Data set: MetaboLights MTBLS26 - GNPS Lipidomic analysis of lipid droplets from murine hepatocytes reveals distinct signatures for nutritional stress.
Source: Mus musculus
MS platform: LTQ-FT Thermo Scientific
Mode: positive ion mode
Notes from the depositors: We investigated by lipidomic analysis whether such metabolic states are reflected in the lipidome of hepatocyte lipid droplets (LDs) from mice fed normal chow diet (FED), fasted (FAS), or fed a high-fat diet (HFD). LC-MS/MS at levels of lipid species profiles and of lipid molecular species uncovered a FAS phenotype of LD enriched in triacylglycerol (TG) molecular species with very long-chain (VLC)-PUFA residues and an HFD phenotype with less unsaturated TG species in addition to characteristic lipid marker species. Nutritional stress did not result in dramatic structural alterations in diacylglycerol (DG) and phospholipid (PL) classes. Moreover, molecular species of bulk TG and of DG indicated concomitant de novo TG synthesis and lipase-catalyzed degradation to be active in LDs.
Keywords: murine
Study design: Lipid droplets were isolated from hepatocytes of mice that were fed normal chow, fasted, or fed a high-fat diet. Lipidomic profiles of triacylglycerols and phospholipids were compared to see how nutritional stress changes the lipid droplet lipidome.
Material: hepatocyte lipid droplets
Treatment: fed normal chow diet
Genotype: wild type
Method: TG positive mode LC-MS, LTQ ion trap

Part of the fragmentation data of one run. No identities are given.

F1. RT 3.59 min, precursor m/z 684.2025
m/z 221.116 (4) m/z 267.048 (7) m/z 281.067 (3) m/z 295.042 (2) m/z 325.146 (2) m/z 340.964 (34) m/z 354.992 (21) m/z 358.689 (2) m/z 428.926 (100) m/z 502.963 (1) m/z 666.748 (5)

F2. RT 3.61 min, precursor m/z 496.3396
m/z 184.053 (44) m/z 274.945 (5) m/z 282.922 (1) m/z 290.886 (2) m/z 427.888 (1) m/z 438.277 (2) m/z 460.751 (11) m/z 478.257 (100)

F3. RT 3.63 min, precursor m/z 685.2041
m/z 221.140 (5) m/z 267.041 (3) m/z 267.996 (9) m/z 281.096 (3) m/z 282.127 (4) m/z 325.854 (2) m/z 341.026 (20) m/z 341.966 (26) m/z 355.051 (11) m/z 356.023 (17) m/z 358.048 (1) m/z 358.779 (1) m/z 401.173 (4) m/z 428.936 (71) m/z 430.013 (100) m/z 445.911 (2) m/z 616.891 (7) m/z 651.558 (2) m/z 667.826 (7)

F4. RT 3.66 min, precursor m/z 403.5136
m/z 122.909 (2) m/z 190.048 (17) m/z 216.781 (6) m/z 221.091 (2) m/z 250.818 (2) m/z 257.182 (3) m/z 258.000 (2) m/z 259.135 (5) m/z 263.182 (2) m/z 274.886 (7) m/z 277.141 (6) m/z 278.091 (2) m/z 283.281 (30) m/z 284.357 (72) m/z 285.043 (5) m/z 317.273 (3) m/z 318.393 (9) m/z 329.001 (6) m/z 334.918 (100) m/z 340.868 (5) m/z 342.818 (2) m/z 345.291 (11) m/z 346.000 (2) m/z 347.091 (2) m/z 357.011 (11) m/z 358.769 (5) m/z 359.727 (2) m/z 360.727 (2) m/z 367.730 (9) m/z 374.956 (4) m/z 379.405 (6) m/z 385.166 (25) m/z 386.273 (2)

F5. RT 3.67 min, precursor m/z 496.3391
m/z 184.053 (42) m/z 274.975 (2) m/z 290.912 (3) m/z 438.426 (2) m/z 444.924 (2) m/z 460.717 (11) m/z 478.265 (100) m/z 478.837 (2)

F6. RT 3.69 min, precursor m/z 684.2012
m/z 221.159 (4) m/z 267.002 (2) m/z 281.035 (3) m/z 325.104 (2) m/z 340.948 (34) m/z 354.964 (15) m/z 358.402 (2) m/z 428.963 (100) m/z 444.979 (3) m/z 615.825 (2) m/z 666.768 (3)

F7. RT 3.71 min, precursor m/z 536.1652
m/z 221.092 (2) m/z 280.980 (49) m/z 467.931 (1) m/z 502.817 (38) m/z 518.754 (100)

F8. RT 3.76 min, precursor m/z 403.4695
m/z 124.909 (2) m/z 146.964 (6) m/z 175.958 (6) m/z 189.091 (3) m/z 190.198 (8) m/z 191.091 (3) m/z 199.045 (6) m/z 217.136 (6) m/z 231.000 (2) m/z 267.204 (10) m/z 269.182 (2) m/z 275.047 (11) m/z 276.911 (12) m/z 283.299 (50) m/z 284.283 (94) m/z 301.295 (16) m/z 320.137 (6) m/z 320.982 (13) m/z 322.909 (2) m/z 328.923 (32) m/z 334.889 (100) m/z 335.847 (26) m/z 342.968 (5) m/z 345.089 (40) m/z 357.014 (11) m/z 359.126 (6) m/z 367.041 (7) m/z 385.172 (32) m/z 386.399 (8)

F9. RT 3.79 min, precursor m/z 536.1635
m/z 221.206 (2) m/z 280.993 (56) m/z 297.067 (1) m/z 467.792 (1) m/z 502.797 (31) m/z 503.307 (3) m/z 517.168 (1) m/z 518.758 (100)

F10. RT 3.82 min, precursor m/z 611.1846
m/z 221.183 (4) m/z 222.258 (3) m/z 267.112 (11) m/z 268.021 (6) m/z 281.047 (8) m/z 282.107 (10) m/z 354.960 (77) m/z 356.008 (100) m/z 371.159 (1) m/z 371.889 (2) m/z 416.124 (1) m/z 474.699 (1) m/z 542.594 (2) m/z 564.992 (4) m/z 577.948 (7) m/z 593.698 (4)

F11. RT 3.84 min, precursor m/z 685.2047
m/z 221.273 (2) m/z 222.281 (4) m/z 267.099 (4) m/z 268.052 (2) m/z 269.948 (1) m/z 282.051 (1) m/z 340.985 (18) m/z 342.110 (24) m/z 355.164 (7) m/z 356.070 (19) m/z 359.681 (2) m/z 368.221 (1) m/z 428.958 (47) m/z 429.937 (100) m/z 446.144 (1) m/z 457.319 (1) m/z 548.725 (6) m/z 577.961 (2) m/z 599.840 (4) m/z 616.956 (2) m/z 667.425 (5)

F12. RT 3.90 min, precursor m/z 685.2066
m/z 267.203 (4) m/z 268.037 (3) m/z 281.135 (1) m/z 325.034 (1) m/z 325.928 (2) m/z 340.924 (20) m/z 341.998 (26) m/z 355.069 (6) m/z 356.094 (20) m/z 359.140 (2) m/z 428.921 (51) m/z 429.936 (100) m/z 548.680 (1) m/z 616.829 (3) m/z 651.779 (3) m/z 667.774 (3)
